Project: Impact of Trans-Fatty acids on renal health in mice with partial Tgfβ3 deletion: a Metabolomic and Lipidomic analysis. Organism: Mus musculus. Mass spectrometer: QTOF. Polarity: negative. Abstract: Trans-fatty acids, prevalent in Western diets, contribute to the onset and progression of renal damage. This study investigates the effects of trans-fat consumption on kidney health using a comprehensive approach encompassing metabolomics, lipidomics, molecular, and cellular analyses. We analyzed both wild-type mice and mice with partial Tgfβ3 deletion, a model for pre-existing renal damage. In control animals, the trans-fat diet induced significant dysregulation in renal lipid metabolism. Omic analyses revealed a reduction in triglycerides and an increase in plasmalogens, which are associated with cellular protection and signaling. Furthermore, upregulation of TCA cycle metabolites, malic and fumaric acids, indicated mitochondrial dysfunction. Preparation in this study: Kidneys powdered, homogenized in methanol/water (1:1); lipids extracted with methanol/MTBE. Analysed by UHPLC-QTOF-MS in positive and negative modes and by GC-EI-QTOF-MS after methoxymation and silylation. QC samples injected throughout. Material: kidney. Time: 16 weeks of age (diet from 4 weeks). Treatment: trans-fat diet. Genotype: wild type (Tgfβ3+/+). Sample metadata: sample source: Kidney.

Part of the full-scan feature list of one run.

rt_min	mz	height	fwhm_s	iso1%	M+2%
17.94	1051.151	4.5e3	157	-	-
18.01	906.634	1.4e4	17	50	25
18.06	833.665	8.2e3	26	25	-
18.06	899.646	4.6e3	27	53	-
18.07	831.660	6.0e4	26	-	-
18.12	832.663	2.9e4	27	-	-
18.31	678.604	4.3e3	10	40	-
18.39	826.444	4.6e3	13	49	38
18.44	666.605	2.0e4	11	44	11
18.44	890.639	6.1e3	17	52	-
18.44	765.521	5.6e3	11	53	18
18.56	532.020	8.2e3	385	-	-
18.57	339.988	3.7e3	398	-	-
18.66	925.662	4.4e3	62	-	-
18.67	856.685	5.9e3	12	-	-
18.69	857.676	5.0e4	56	50	-
18.74	338.984	1.0e4	413	-	-
18.74	299.935	4.6e3	242	-	-
18.77	293.987	3.7e3	291	-	-
18.81	254.937	5.1e3	275	-	-
18.86	383.983	5.0e4	401	26	-
18.91	294.994	7.9e3	411	-	-
18.99	458.002	1.3e4	382	-	-
19.01	692.620	3.4e4	12	45	11
19.01	281.007	6.5e3	93	18	-
19.02	791.536	8.0e3	12	52	16
19.11	845.675	8.5e3	48	60	-
19.17	385.981	6.8e3	403	23	-
19.17	680.620	4.8e3	13	51	-
19.26	447.974	4.6e3	235	-	-
19.31	328.956	5.3e3	252	-	-
19.41	373.954	1.3e4	268	26	-
19.41	370.003	4.0e3	408	-	-
19.47	375.951	6.2e3	261	-	-
19.57	355.029	5.4e3	222	-	-
19.81	694.636	2.9e4	10	45	11
19.82	793.552	7.3e3	10	49	16
19.87	859.691	3.0e4	42	52	-
19.92	861.697	4.6e3	44	-	-
20.71	180.974	5.1e3	20	-	-
20.77	99.926	5.8e3	1262	-	-
20.91	235.943	8.1e3	412	-	-
21.52	352.855	1.4e4	742	-	-
21.76	307.856	1.5e4	723	-	-
21.84	262.858	6.0e3	731	-	-
21.96	173.871	8.6e3	717	-	-
21.99	174.878	5.3e3	730	-	-
22.06	217.861	1.1e4	718	-	-
22.06	129.881	6.2e3	701	-	-
22.14	100.933	1.9e4	770	-	-
22.52	194.989	4.0e3	112	-	-
22.56	231.989	3.5e3	125	-	-
22.59	180.989	2.0e4	165	-	-
22.72	156.996	5.7e3	166	-	-
22.74	594.963	1.6e4	105	-	-
22.74	444.973	3.7e3	114	-	-
22.76	280.983	6.3e4	135	8	-
22.76	544.966	1.0e4	106	-	-
22.76	442.973	5.5e3	106	-	-
22.77	330.980	7.0e4	130	8	-
22.77	380.977	6.6e4	121	10	-
22.77	430.974	5.7e4	101	-	-
22.77	480.970	4.8e4	110	11	-
22.77	530.967	4.3e4	105	12	-
22.77	644.959	2.1e4	111	15	-
22.79	494.969	6.4e3	101	-	-
22.81	580.964	3.3e4	114	13	-
22.81	694.956	2.3e4	124	17	-
22.81	492.970	4.2e3	102	-	-
22.82	431.977	5.2e3	116	-	-
22.86	278.987	3.5e3	125	-	-
22.87	230.986	5.6e4	137	-	-
22.87	630.960	2.4e4	126	-	-
23.09	744.952	2.3e4	253	-	-
23.09	680.957	1.6e4	320	16	-
24.22	180.974	4.3e3	23	-	-
24.87	160.893	1.5e4	500	-	-
25.17	158.893	9.0e3	475	-	-
25.29	159.894	1.3e4	496	-	-
25.56	180.974	5.3e3	59	-	-
25.57	101.941	3.2e4	862	-	-
25.61	117.000	5.9e3	769	-	-
25.72	156.895	1.3e4	505	-	-
25.89	162.893	2.1e4	745	-	-
26.04	249.978	7.5e3	804	-	-
26.19	57.951	3.5e3	742	-	-
26.41	135.902	5.8e3	970	-	-
26.57	406.861	4.6e3	724	-	-
26.64	373.954	4.2e3	15	27	-
26.66	127.870	1.7e4	508	-	-
26.66	90.905	3.7e3	650	-	-
26.69	119.036	4.5e3	1175	-	-
26.74	204.981	6.2e3	767	-	-
26.77	164.895	8.3e3	441	-	-
26.79	125.873	2.4e4	554	-	-
26.79	160.842	4.1e3	475	-	-
26.82	180.974	6.7e3	100	-	-
26.84	161.894	8.8e3	603	-	-
26.84	93.909	6.6e3	978	-	-
26.87	91.912	1.6e4	981	-	-
27.04	136.910	6.3e3	770	-	-
27.67	420.842	6.5e3	737	-	-
28.11	92.920	7.1e3	833	-	-
28.46	263.866	4.5e3	718	-	-
28.47	180.901	4.6e3	691	-	-
29.79	384.983	6.7e3	300	-	-
30.17	218.868	6.8e3	738	14	-
30.74	383.982	2.5e4	302	-	-
30.80	254.936	3.7e3	298	-	-
30.82	328.956	3.9e3	281	-	-
30.82	532.020	3.7e3	305	-	-
30.90	458.001	6.2e3	301	-	-
30.95	373.953	8.8e3	292	-	-
30.99	338.873	1.2e4	733	-	-
30.99	385.981	3.9e3	299	-	-
31.00	375.951	4.4e3	291	-	-
31.34	126.881	6.5e3	822	-	-
31.47	128.877	5.2e3	745	-	-
31.49	136.984	7.6e3	330	-	-
31.55	130.888	3.7e3	707	-	-
31.65	180.974	8.7e3	292	-	-
32.10	248.961	3.9e3	54	-	-
32.15	235.927	1.5e4	772	-	-
32.22	394.892	6.7e3	135	-	-
32.35	176.909	6.7e3	89	-	-
32.35	328.903	4.1e3	33	-	-
32.37	805.984	3.5e3	752	-	-
32.39	967.002	1.9e4	219	-	-
32.39	326.903	6.5e3	108	-	-
32.45	396.891	4.1e3	31	-	-
32.47	203.941	5.3e3	49	-	-
32.50	340.857	6.0e3	30	17	-
32.50	139.892	4.4e3	55	-	-
32.57	200.940	5.5e3	49	-	-
32.57	206.942	5.2e3	53	-	-
32.60	204.940	1.2e4	51	-	-
32.60	144.897	1.1e4	97	-	-
32.60	258.916	4.8e3	704	-	-
32.62	336.859	9.0e3	16	21	-
32.62	472.833	4.3e3	17	22	-
32.64	159.982	5.2e3	667	-	-
32.65	142.944	4.3e3	91	-	-
32.67	966.001	1.0e5	874	-	-
32.67	213.056	1.8e4	7	15	35
32.67	292.983	9.6e3	66	-	-
32.67	202.939	9.0e3	51	-	-
32.67	93.035	7.7e3	8	-	-
32.67	198.941	7.3e3	50	-	-
32.67	392.976	6.2e3	68	-	-
32.67	203.973	3.9e3	27	-	-
32.69	121.029	1.8e4	7	9	-
32.69	347.093	8.3e3	7	24	-
32.69	242.986	7.7e3	60	-	-
32.69	342.980	7.3e3	58	13	-
32.69	197.061	6.3e3	7	-	-
32.69	317.082	5.4e3	8	-	-
32.69	92.027	5.2e3	7	-	-
32.69	151.040	3.5e3	8	-	-
32.70	289.087	2.0e4	8	20	-
32.72	174.956	6.6e4	10	4	-
32.72	130.966	3.4e4	9	-	-
32.72	320.886	2.0e4	12	11	-
32.72	304.912	1.8e4	5	11	-
32.72	288.936	7.4e3	5	-	-
32.72	409.108	6.0e3	8	27	23
32.72	253.919	5.1e3	6	-	-
32.72	390.005	3.5e3	7	-	-
32.74	136.984	6.1e3	14	-	-
32.74	242.943	4.6e3	12	-	-
32.75	142.993	3.8e3	46	-	-
32.77	307.856	7.9e3	14	-	-
32.77	173.871	4.0e3	12	-	-
32.79	338.872	6.6e3	9	-	-
32.79	126.881	6.1e3	11	-	-
32.79	217.861	5.3e3	12	-	-
32.80	125.873	1.7e4	9	-	-
32.80	127.870	1.2e4	10	-	-
32.80	352.854	7.3e3	13	15	-
32.80	383.982	6.8e3	8	25	15
32.80	420.841	3.9e3	14	28	-
32.82	112.986	1.6e4	45	-	-
32.82	96.961	5.7e3	15	-	-
32.82	128.878	4.1e3	13	-	-
32.82	955.970	3.5e3	1070	-	-
32.90	380.977	6.0e4	40	-	-
32.90	494.969	5.7e3	40	-	-
32.90	492.969	4.5e3	58	-	-
32.90	444.973	3.6e3	38	-	-
32.92	430.973	4.8e4	42	9	-
32.92	780.950	7.2e3	67	-	-
32.92	542.966	3.7e3	63	-	-
33.00	396.893	4.1e3	32	-	-
33.04	328.903	4.1e3	33	-	-
33.10	102.934	2.4e4	37	-	-
33.12	104.929	9.8e3	42	-	-
33.14	1035.992	9.3e3	718	16	-
33.14	340.857	5.7e3	39	19	-
33.19	192.929	6.2e3	37	-	-
33.24	173.909	4.4e3	40	-	-
33.24	203.973	3.8e3	34	-	-
33.29	844.946	1.4e4	69	-	-
33.29	342.854	3.5e3	34	-	-
33.32	894.942	1.1e4	64	23	-
33.37	830.947	4.8e3	74	-	-
33.39	1033.990	3.3e5	734	17	-
33.39	140.900	9.4e3	95	-	-
33.39	170.911	4.5e3	40	-	-
33.40	143.898	1.1e4	107	-	-
33.40	338.862	8.8e3	34	18	-
33.40	201.941	8.8e3	40	-	-
33.40	145.896	7.8e3	40	-	-
33.40	148.901	6.4e3	199	-	-
33.40	207.968	4.9e3	613	-	-
33.42	146.898	1.3e4	100	-	-
33.42	142.896	7.9e3	92	-	-
33.42	174.908	5.1e3	39	-	-
33.42	189.932	4.5e3	36	-	-
33.44	190.929	6.0e4	42	-	-
33.44	335.862	4.9e3	12	-	-
33.45	58.959	2.4e4	13	-	-
33.45	336.859	2.0e4	11	16	-
33.45	114.988	1.2e4	15	-	-
33.45	324.882	6.2e3	11	-	-
33.45	144.944	5.6e3	14	-	-
33.45	177.957	4.4e3	703	-	-
33.45	188.934	4.2e3	10	-	-
33.47	102.949	8.2e4	14	-	-
33.47	320.886	4.0e4	9	10	27
33.47	304.912	2.2e4	9	12	18
33.47	158.979	1.4e4	16	-	-
33.47	288.936	7.6e3	8	32	32
33.47	466.820	7.1e3	9	26	59
33.47	450.843	4.9e3	7	-	-
33.47	131.951	4.9e3	705	-	-
33.47	319.890	4.4e3	10	-	-
33.47	276.896	4.1e3	8	-	-
33.49	146.938	8.2e4	14	5	-
33.49	174.956	7.2e4	9	5	-
33.49	130.966	3.6e4	9	3	-
33.49	221.947	2.7e4	745	8	-
33.49	134.865	5.7e3	14	-	-
33.49	176.950	5.7e3	783	-	-
33.49	132.868	5.2e3	14	-	-
33.50	145.931	2.7e4	799	-	-
33.50	88.970	1.1e4	40	-	-
33.50	944.938	1.0e4	61	-	-
33.50	93.910	8.8e3	15	-	-
33.50	160.990	6.9e3	803	-	-
33.50	100.953	6.1e3	15	-	-
33.50	880.944	3.9e3	72	-	-
33.52	307.856	2.5e4	8	12	8
33.52	91.912	2.4e4	15	-	-
33.52	217.861	2.0e4	33	-	-
33.52	338.874	1.4e4	25	14	-
33.52	136.910	1.3e4	15	-	-
33.52	129.881	1.2e4	31	-	-
33.52	132.959	9.8e3	812	-	-
33.52	180.900	8.0e3	16	-	-
33.52	437.814	6.9e3	7	-	-
33.52	453.787	6.7e3	7	-	-
33.52	130.889	6.2e3	46	-	-
33.52	207.919	4.5e3	13	-	-
33.52	138.907	4.4e3	15	-	-
33.52	482.809	3.8e3	5	-	-
33.52	310.858	3.5e3	9	-	-
33.54	230.986	9.3e4	6	6	-
33.54	92.920	1.6e4	15	-	-
33.54	173.871	1.4e4	42	-	-
33.54	218.869	9.7e3	67	-	-
33.54	135.902	8.1e3	15	-	-
33.54	262.859	7.8e3	62	-	-
33.54	278.987	7.3e3	6	-	-
33.54	263.866	6.4e3	30	-	-
33.54	90.905	6.3e3	14	-	-
33.54	381.982	6.2e3	10	-	-
33.54	228.991	6.2e3	7	-	-
33.54	94.917	5.1e3	15	-	-
33.54	163.927	4.3e3	21	-	-
33.54	328.983	3.7e3	6	-	-
33.54	305.862	3.6e3	20	-	-
33.55	280.984	9.7e4	7	6	-
33.55	330.980	8.3e4	8	7	-
33.55	180.989	5.0e4	7	5	-
33.55	130.992	4.3e4	7	3	-
33.55	480.971	4.2e4	10	12	-
33.55	530.967	3.7e4	11	12	-
33.55	580.964	2.9e4	56	13	-
33.55	694.957	2.4e4	11	16	-
33.55	630.961	2.3e4	12	14	-
33.55	644.960	1.9e4	11	14	-
33.55	594.963	1.3e4	11	14	-
33.55	156.997	1.2e4	7	-	-
33.55	98.955	9.8e3	13	-	-
33.55	544.966	8.4e3	13	-	-
33.55	172.865	4.3e3	33	-	-
33.55	297.827	3.6e3	7	-	-
33.55	172.991	3.5e3	6	-	-
33.57	125.873	1.4e5	6	-	-
33.57	127.870	8.6e4	5	-	-
33.57	160.842	4.7e4	4	-	-
33.57	162.839	4.6e4	4	7	31
33.57	325.185	3.1e4	15	21	6
33.57	744.953	2.5e4	11	17	-
33.57	126.881	2.1e4	8	-	-
33.57	680.957	2.0e4	12	14	-
33.57	794.950	1.8e4	15	21	-
33.57	129.867	1.4e4	6	-	-
33.57	128.877	1.4e4	9	-	-
33.57	141.868	1.3e4	5	-	-
33.57	311.169	1.3e4	16	-	-
33.57	982.990	1.2e4	25	21	-
33.57	289.906	1.1e4	5	-	-
33.57	122.894	1.1e4	6	-	-
33.57	143.865	8.9e3	5	-	-
33.57	363.925	8.5e3	5	-	-
33.57	215.886	8.1e3	5	-	-
33.57	123.878	7.8e3	5	-	-
33.57	291.903	7.7e3	5	-	-
33.57	365.921	7.3e3	5	-	-
33.57	200.863	7.1e3	5	-	-
33.57	293.180	7.1e3	16	20	-
33.57	144.871	5.4e3	6	-	-
33.57	309.175	5.3e3	19	-	-
33.57	216.894	5.1e3	5	-	-
33.57	207.834	5.1e3	6	-	-
33.57	238.858	5.0e3	5	-	-
33.57	170.871	5.0e3	9	-	-
33.57	202.860	4.5e3	5	-	-
33.57	124.891	4.0e3	6	-	-
33.57	182.897	3.6e3	17	-	-
33.57	233.862	3.5e3	5	-	-
33.59	373.954	2.0e4	10	26	40
33.59	181.926	1.4e4	8	-	-
33.59	254.937	1.0e4	9	26	36
33.59	299.935	9.3e3	9	15	40
33.59	180.917	8.2e3	8	-	-
33.59	339.201	7.8e3	10	22	-
33.59	225.916	7.3e3	10	-	-
33.59	183.923	4.0e3	9	-	-
33.60	730.954	1.2e4	15	18	-
33.60	328.956	7.9e3	9	27	-
33.62	265.148	1.3e4	19	-	-
33.62	297.153	3.5e3	17	-	-
33.67	174.878	7.8e3	66	-	-
33.67	99.926	4.7e3	74	-	-
33.67	166.995	4.6e3	106	-	-
33.69	116.929	3.8e3	69	-	-
33.75	352.855	2.2e4	68	-	-
33.75	123.005	4.2e3	76	-	-
33.77	235.944	1.5e4	126	-	-
33.79	154.975	1.3e4	247	-	-
33.87	110.985	1.5e4	166	-	-
33.92	236.952	4.4e3	66	-	-
33.92	310.966	3.7e3	112	-	-
33.94	191.955	7.1e3	122	-	-
33.99	147.965	8.5e3	131	-	-
34.14	281.968	3.6e3	184	-	-
34.47	530.967	4.1e3	36	-	-
35.27	154.991	3.6e3	9	-	-
39.89	213.056	4.9e3	8	-	-
